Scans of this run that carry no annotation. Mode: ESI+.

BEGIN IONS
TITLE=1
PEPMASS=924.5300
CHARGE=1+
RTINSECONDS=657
81.0704 50
523.2111 65
551.2053 999
552.2087 619
553.2116 84
569.2180 75
585.2136 60
586.2164 59
595.1957 229
596.1977 134
601.2396 46
627.2197 53
645.2316 53
646.2335 56
END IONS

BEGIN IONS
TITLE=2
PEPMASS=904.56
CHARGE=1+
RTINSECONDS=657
460.2253 360
492.2549 239
500.2169 280
501.2237 235
518.2269 230
519.2365 415
520.2434 247
530.2264 246
531.2316 263
545.2186 313
546.2216 999
547.2215 900
574.2170 226
575.2128 260
END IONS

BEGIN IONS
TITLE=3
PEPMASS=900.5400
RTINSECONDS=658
69.0699 43
473.1949 47
499.2135 246
517.2243 276
527.2087 53
529.2241 235
535.2360 60
545.2191 999
555.2031 78
561.2132 77
562.2197 44
563.2292 51
573.2137 283
605.2397 133
END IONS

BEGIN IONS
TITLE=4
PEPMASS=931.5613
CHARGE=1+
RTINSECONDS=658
69.0706 57
493.2255 92
517.2244 96
537.2575 66
551.2302 64
561.2155 75
565.2463 999
566.2529 554
567.2574 71
592.2659 89
593.2764 197
625.2656 54
652.2886 54
653.3008 86
END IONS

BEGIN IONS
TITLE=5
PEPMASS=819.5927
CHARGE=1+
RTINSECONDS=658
187.0369 662
188.0433 53
351.2667 61
419.3290 97
655.5441 999
656.5474 307
657.5189 33
819.5944 124
END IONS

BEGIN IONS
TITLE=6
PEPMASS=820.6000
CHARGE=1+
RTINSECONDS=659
81.0705 42
187.0370 862
188.0426 151
191.1038 34
351.2662 42
419.3296 154
420.3369 55
655.5436 999
656.5473 794
657.5468 168
803.5966 33
820.6000 182
END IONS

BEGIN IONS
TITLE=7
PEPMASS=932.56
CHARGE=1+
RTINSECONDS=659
69.0706 67
493.2245 93
517.2259 122
537.2562 71
538.2613 65
551.2303 79
561.2150 107
562.2169 73
565.2460 999
566.2512 973
567.2561 298
593.2710 177
594.2751 81
653.2979 70
END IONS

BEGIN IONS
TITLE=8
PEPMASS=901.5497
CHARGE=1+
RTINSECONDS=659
473.1918 42
499.2131 247
517.2238 247
518.2281 62
527.2081 49
529.2240 225
530.2277 44
535.2354 52
545.2188 999
546.2220 200
555.2032 75
573.2136 274
574.2161 51
605.2399 116
END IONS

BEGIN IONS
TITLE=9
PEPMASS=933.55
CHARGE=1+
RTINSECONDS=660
267.1126 153
494.2279 91
517.2244 124
518.2286 78
538.2582 71
561.2133 101
562.2169 96
563.2263 69
565.2451 463
566.2491 999
567.2543 595
568.2578 137
593.2417 85
594.2470 100
END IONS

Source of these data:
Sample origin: Euphorbiaceae
Mass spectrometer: Q-Exactive Plus
Preparation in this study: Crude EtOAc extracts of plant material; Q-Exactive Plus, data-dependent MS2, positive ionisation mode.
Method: Q-Exactive Plus, ddMS2, positive mode
Extract: ethyl acetate
Setting: New Caledonia
Material: plant crude extract
Title: New Caledonian Euphorbiaceae part1
Tags: euphorbiaceae, new-caledonia
Repository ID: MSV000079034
